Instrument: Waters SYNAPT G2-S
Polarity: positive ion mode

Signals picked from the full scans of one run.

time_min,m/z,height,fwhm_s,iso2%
10.32,271.150,7.0e2,44,-
10.32,284.295,4.9e2,44,-
10.32,471.365,4.8e2,33,-
10.32,258.279,4.2e2,125,-
10.32,231.121,4.2e2,160,-
10.32,167.118,4.0e2,44,-
10.32,218.113,2.6e2,28,-
10.32,181.108,2.4e2,48,-
10.32,681.268,1.9e2,41,-
10.40,165.139,4.3e2,103,-
10.40,193.134,3.9e2,39,-
10.40,133.076,3.6e2,40,-
10.40,362.149,2.8e2,36,-
10.40,400.217,2.1e2,36,-
10.40,207.122,1.9e2,44,-
10.40,588.804,1.7e2,24,-
10.46,158.097,8.2e2,59,-
10.46,213.146,8.0e2,124,-
10.46,240.004,4.1e2,103,-
10.46,546.824,4.0e2,56,-
10.46,343.172,3.9e2,48,-
10.46,217.144,2.9e2,35,-
10.46,430.386,2.6e2,75,-
10.46,164.144,2.6e2,87,-
10.46,400.817,2.6e2,31,-
10.46,766.754,2.5e2,56,-
10.46,520.819,2.1e2,39,-
10.46,154.098,2.1e2,61,-
10.52,317.120,2.6e3,248,-
10.52,315.179,7.2e2,68,-
10.52,514.874,6.6e2,56,-
10.52,285.131,4.6e2,120,-
10.52,188.118,3.5e2,87,-
10.52,350.265,3.2e2,75,-
10.52,175.123,3.1e2,56,-
10.52,329.209,2.8e2,52,-
10.52,435.167,2.6e2,28,-
10.52,121.076,2.2e2,64,-
10.60,179.064,1.1e3,260,-
10.60,111.092,9.5e2,28,-
10.60,261.130,8.6e2,97,-
10.60,436.858,3.6e2,120,-
10.60,182.129,3.1e2,33,-
10.60,155.154,2.7e2,68,-
10.60,203.129,2.5e2,36,-
10.65,152.119,8.0e2,124,-
10.65,139.123,5.9e2,76,-
10.65,220.113,5.3e2,64,-
10.65,218.108,5.0e2,104,-
10.65,135.092,3.9e2,80,-
10.65,126.077,3.4e2,59,-
10.65,214.113,3.1e2,41,-
10.65,174.104,2.7e2,69,-
10.65,420.884,2.7e2,52,-
10.65,504.847,2.2e2,23,-
10.65,417.119,2.1e2,20,-
10.65,136.076,1.7e2,48,-
10.73,565.230,2.9e2,20,-
10.73,202.134,2.5e2,24,-
10.73,587.242,2.5e2,33,-
10.73,221.165,2.4e2,41,-
10.73,104.070,2.2e2,39,-
10.79,682.801,3.7e2,23,-
10.79,373.220,2.6e2,79,-
10.79,100.076,2.2e2,24,-
10.79,245.117,2.2e2,39,-
10.87,638.214,1.9e3,12,-
10.87,271.152,8.9e2,111,-
10.87,368.873,5.3e2,31,-
10.87,582.865,4.8e2,31,-
10.87,151.123,4.7e2,159,-
10.87,114.092,3.6e2,72,-
10.87,179.129,3.0e2,151,-
10.87,740.752,2.9e2,47,-
10.87,259.094,2.9e2,20,-
10.87,180.067,2.0e2,60,-
10.92,190.108,3.7e2,59,-
10.92,127.087,2.6e2,111,-
10.92,834.735,2.1e2,51,-
10.92,786.818,1.9e2,28,-
10.92,391.158,1.8e2,59,-
10.98,441.297,2.3e3,20,-
10.98,218.106,4.7e2,33,-
10.98,174.092,2.6e2,28,-
10.98,299.182,2.2e2,36,-
11.06,257.136,1.0e3,248,-
11.06,582.402,7.1e2,20,-
11.06,802.798,4.0e2,47,-
11.06,380.900,3.9e2,36,-
11.06,204.124,3.4e2,172,-
11.06,226.157,3.4e2,56,-
11.06,274.098,3.3e2,100,-
11.06,313.161,3.0e2,116,-
11.06,165.102,2.8e2,135,-
11.06,124.076,2.6e2,111,-
11.06,681.276,2.3e2,36,-
11.06,251.126,2.3e2,56,-
11.06,505.167,2.0e2,33,-
11.06,155.119,1.7e2,28,-
11.12,478.827,5.9e2,24,-
11.12,226.160,5.0e2,154,-
11.12,396.872,4.2e2,111,-
11.12,429.232,3.8e2,28,-
11.12,367.152,3.5e2,24,-
11.12,750.773,3.0e2,60,-
11.12,166.951,2.2e2,33,-
11.12,204.113,2.0e2,28,-
11.12,327.384,1.9e2,20,-
11.12,191.029,1.7e2,24,-
11.20,421.149,6.5e2,28,-
11.20,153.103,4.0e2,218,-
11.20,698.766,4.0e2,131,-
11.20,609.261,3.8e2,56,-
11.20,180.114,3.6e2,152,-
11.20,656.795,3.0e2,47,-
11.20,231.138,2.7e2,39,-
11.20,126.111,2.6e2,59,-
11.20,206.129,2.5e2,79,-
11.20,201.108,1.8e2,20,-
11.25,259.116,4.2e2,95,-
11.25,303.105,4.1e2,240,-
11.25,178.134,3.9e2,228,-
11.25,549.194,3.5e2,139,-
11.25,259.151,3.3e2,103,-
11.25,631.274,2.4e2,64,-
11.25,402.356,2.2e2,123,-
11.25,304.298,2.1e2,23,-
11.33,452.830,4.0e2,60,-
11.33,468.802,2.8e2,20,-
11.33,366.138,2.1e2,75,-
11.33,633.115,1.7e2,28,-
11.39,708.510,2.9e3,20,-
11.39,289.151,2.5e2,31,-
11.39,145.985,2.1e2,28,-
11.39,333.333,1.9e2,35,-
11.39,308.207,1.9e2,51,-
11.39,604.781,1.5e2,20,-
11.39,138.056,1.5e2,32,-
11.44,650.847,3.7e2,147,-
11.44,520.821,3.1e2,64,-
11.44,287.146,2.8e2,68,-
11.44,167.088,2.4e2,35,-
11.44,178.098,2.2e2,28,-
11.44,756.727,2.1e2,20,-
11.52,176.118,5.6e2,87,-
11.52,165.103,4.5e2,32,-
11.52,302.080,3.4e2,59,-
11.52,100.076,2.8e2,59,-
11.52,255.977,2.6e2,60,-
11.52,172.102,2.4e2,28,-
11.52,551.208,2.2e2,28,-
11.52,189.052,2.1e2,32,-
11.52,262.180,2.0e2,31,-
11.52,359.203,2.0e2,56,-
11.58,514.879,5.1e2,41,-
11.58,612.182,2.8e2,100,-
11.58,203.129,2.5e2,32,-
11.58,572.831,2.4e2,41,-
11.58,817.669,1.6e2,36,-
11.66,125.071,4.0e2,70,-
11.66,485.299,3.3e2,23,-
11.66,151.099,3.3e2,44,-
11.66,245.115,3.0e2,35,-
11.66,782.731,2.8e2,44,-
11.66,164.128,2.2e2,87,-
11.66,164.143,2.2e2,49,-
11.66,221.162,2.2e2,56,-
11.66,155.117,1.8e2,24,-
11.66,768.757,1.8e2,24,-
11.72,357.147,9.4e2,41,-
11.72,436.860,4.0e2,31,-
11.72,126.066,2.6e2,79,-
11.72,206.128,2.5e2,28,-
11.72,639.256,2.0e2,28,-
11.72,350.268,2.0e2,39,-
11.72,684.202,1.7e2,52,-
11.79,373.121,9.9e2,36,-
11.79,389.094,7.2e2,44,-
11.79,245.103,4.4e2,31,-
11.79,342.858,4.4e2,100,-
11.79,167.092,2.9e2,41,-
11.79,165.048,2.6e2,159,-
11.79,435.167,2.3e2,51,-
11.79,152.062,1.8e2,59,-
11.79,150.091,1.6e2,28,-
11.79,407.131,1.5e2,41,-
11.85,138.103,1.1e3,240,-
11.85,192.114,4.3e2,44,-
11.85,201.112,3.5e2,36,-
11.85,192.150,2.6e2,28,-
11.85,163.087,2.1e2,28,-
11.85,532.847,1.8e2,28,-
11.91,779.146,7.3e2,16,-
11.91,781.149,5.5e2,23,-
11.91,181.111,3.7e2,59,-
11.91,362.151,3.6e2,111,-
11.91,760.219,2.6e2,28,-
11.91,454.828,1.6e2,20,-
11.99,190.134,3.4e2,163,-
11.99,155.155,3.2e2,111,-
11.99,681.270,3.0e2,44,-
11.99,724.783,2.9e2,43,-
11.99,425.134,2.9e2,28,-
11.99,356.192,2.4e2,15,-
11.99,421.232,2.4e2,56,-
11.99,368.425,2.3e2,119,-
11.99,430.385,1.9e2,32,-
11.99,714.747,1.7e2,36,-
12.04,301.162,6.9e2,238,-
12.04,213.146,6.8e2,44,-
12.04,149.108,4.6e2,115,-
12.04,436.854,3.6e2,68,-
12.04,241.177,3.3e2,67,-
12.04,163.124,3.2e2,206,-
12.04,301.141,2.6e2,75,-
12.04,217.131,2.4e2,39,-
12.04,255.158,2.1e2,36,-
12.04,140.069,2.1e2,56,-
12.04,345.186,2.1e2,44,-
12.04,798.703,2.0e2,24,-
12.04,191.117,1.7e2,23,-
12.12,290.077,4.3e2,31,-
12.12,352.103,3.7e2,72,-
12.12,286.952,3.1e2,23,-
12.12,802.789,2.8e2,44,-
12.12,780.158,2.7e2,28,-
12.12,546.812,2.6e2,39,-
12.12,606.780,2.3e2,28,-
12.12,241.105,2.1e2,47,-
12.12,470.804,1.5e2,62,-
12.12,752.783,1.3e2,32,-
12.18,382.316,7.5e2,51,-
12.18,329.193,3.4e2,70,-
12.18,464.862,3.4e2,60,-
12.18,191.103,1.8e2,36,-
12.26,672.764,3.6e2,44,-
12.26,175.124,3.4e2,56,-
12.26,202.133,3.2e2,44,-
12.26,509.197,3.2e2,72,-
12.26,181.096,2.8e2,103,-
12.26,221.075,2.5e2,28,-
12.26,130.160,2.3e2,119,-
12.26,329.229,2.1e2,88,-
12.26,548.825,2.0e2,44,-
12.26,604.778,1.7e2,36,-
12.31,114.092,3.7e2,56,-
12.31,126.110,2.8e2,28,-
12.31,337.235,2.7e2,47,-
12.31,334.097,2.5e2,36,-
12.31,656.789,2.3e2,28,-
12.31,104.070,2.3e2,24,-
12.31,143.118,2.2e2,39,-
12.31,243.929,2.0e2,51,-
12.31,845.698,2.0e2,39,-
12.31,113.071,1.9e2,47,-
12.31,136.076,1.7e2,52,-
12.31,118.064,1.6e2,23,-
12.37,290.074,6.0e2,147,-
12.37,161.107,4.3e2,90,-
12.37,734.816,3.5e2,28,-
12.37,283.226,2.8e2,52,-
12.37,373.219,2.3e2,31,-
12.45,136.112,6.7e2,47,-
12.45,220.111,5.0e2,41,-
12.45,719.518,4.3e2,21,-
12.45,414.214,3.3e2,52,-
12.45,350.256,3.2e2,111,-
12.45,376.258,2.8e2,23,-
12.45,262.180,2.0e2,47,-
12.45,204.114,1.9e2,59,-
12.45,383.316,1.6e2,43,-
12.51,787.581,3.9e2,21,-
12.51,141.983,3.5e2,31,-
12.51,650.842,2.4e2,24,-
12.51,327.229,2.1e2,83,-
12.51,632.778,1.9e2,23,-
12.58,137.108,1.2e3,238,-
12.58,111.092,1.2e3,182,-
12.58,109.076,9.7e2,243,-
12.58,168.113,4.3e2,59,-
12.58,761.565,4.2e2,31,-
12.58,617.244,3.0e2,56,-
12.58,154.098,2.8e2,100,-
12.58,203.129,2.8e2,35,-
12.58,145.106,2.7e2,41,-
12.58,122.071,2.5e2,31,-
12.58,389.096,2.4e2,23,-
12.58,379.903,2.0e2,39,-
12.58,399.250,1.8e2,24,-
12.58,245.078,1.7e2,47,-
12.64,357.147,5.0e2,24,-
12.64,195.113,3.9e2,31,-
12.64,182.191,3.7e2,75,-
12.64,231.121,3.7e2,64,-
12.64,366.239,2.9e2,80,-
12.64,444.244,2.7e2,28,-
12.64,261.074,2.6e2,32,-
12.64,155.118,2.3e2,33,-
12.64,251.047,2.0e2,28,-
12.64,740.758,1.9e2,20,-
12.64,140.081,1.6e2,39,-
12.72,273.167,1.9e3,240,-
12.72,377.120,1.2e3,228,-
12.72,122.097,1.2e3,228,-
12.72,175.132,5.3e2,116,-
12.72,245.137,5.1e2,36,-
12.72,305.156,3.7e2,31,-
12.72,229.106,3.4e2,128,-
12.72,152.022,2.3e2,28,-
12.72,171.064,1.8e2,33,-
12.78,289.068,8.8e2,155,-
12.78,162.103,8.7e2,103,-
12.78,233.079,7.5e2,155,-
12.78,130.066,5.3e2,268,-
12.78,194.129,4.1e2,56,-
12.78,609.259,3.4e2,75,-
12.78,317.049,3.2e2,36,-
12.78,191.117,2.1e2,31,-
12.83,174.128,1.0e3,248,-
12.83,421.147,8.5e2,72,-
12.83,216.127,4.0e2,44,-
12.83,684.201,2.1e2,36,-
12.83,204.150,2.1e2,100,-
12.91,483.179,6.8e2,20,-
12.91,201.112,4.2e2,16,-
12.91,467.204,4.0e2,24,-
12.91,135.003,3.1e2,119,-
12.91,750.771,2.9e2,39,-
12.91,205.144,2.7e2,39,-
12.91,163.087,2.1e2,28,-
12.91,173.108,2.0e2,83,-
12.97,123.092,1.5e3,231,-
12.97,333.095,1.2e3,159,-
12.97,158.097,7.9e2,59,-
12.97,354.285,6.3e2,95,-
12.97,457.270,3.3e2,59,-
12.97,220.115,3.0e2,24,-
12.97,350.266,2.9e2,47,-
12.97,181.116,2.2e2,28,-
13.05,180.114,3.7e2,90,-
13.05,345.187,2.2e2,21,-
13.05,353.099,1.8e2,20,-
13.10,125.108,2.0e3,231,-
13.10,110.072,9.4e2,59,-
13.10,164.119,7.5e2,39,-
13.10,176.119,7.1e2,48,-
13.10,191.130,6.1e2,25,-
13.10,147.092,4.8e2,228,-
13.10,127.087,3.4e2,59,-
13.10,118.065,2.8e2,24,-
13.10,192.137,2.6e2,67,-
13.18,247.167,2.6e3,23,-
13.18,107.061,1.0e3,20,-
13.18,259.915,6.3e2,25,-
13.18,166.109,5.0e2,12,-
13.18,249.049,4.7e2,95,-
13.18,240.004,3.0e2,87,-
13.18,217.145,2.4e2,24,-
13.18,435.166,2.3e2,51,-
13.24,146.981,2.4e3,20,-
13.24,375.214,2.2e3,231,-
13.24,148.087,2.0e3,25,-
13.24,290.075,1.2e3,56,-
13.24,150.103,9.7e2,251,-
13.24,178.123,9.0e2,20,-
13.24,405.173,8.9e2,33,-
13.24,213.147,6.3e2,72,-
13.24,271.151,6.1e2,33,-
13.24,353.209,4.5e2,107,-
13.24,218.140,3.1e2,20,-
13.30,213.112,1.8e3,28,-
13.30,342.861,1.5e3,16,-
13.30,166.098,1.4e3,32,-
13.30,698.771,1.3e3,12,-
13.30,100.112,1.3e3,25,-
13.30,630.783,1.2e3,16,-
13.30,276.872,1.1e3,16,-
13.30,139.915,1.1e3,25,-
13.30,494.812,9.2e2,25,-
13.30,261.131,8.9e2,32,-
13.30,426.823,8.6e2,25,-
13.30,494.804,7.7e2,43,-
13.30,136.087,6.9e2,25,-
13.30,835.752,6.3e2,16,-
13.30,646.758,5.7e2,12,-
13.30,266.840,5.0e2,25,-
13.30,463.878,4.8e2,28,-
13.30,495.826,4.8e2,16,-
13.30,798.704,4.7e2,16,-
13.30,291.864,4.7e2,41,-
13.30,290.847,4.5e2,40,-
13.30,333.150,4.2e2,84,-
13.30,688.739,3.3e2,61,-
13.38,189.114,1.6e3,23,-
13.38,216.923,1.4e3,17,-
13.38,149.083,1.0e3,20,-
13.38,125.071,6.9e2,64,-
13.38,177.114,6.2e2,80,-
13.38,199.098,4.6e2,23,-
13.38,120.081,4.3e2,28,-
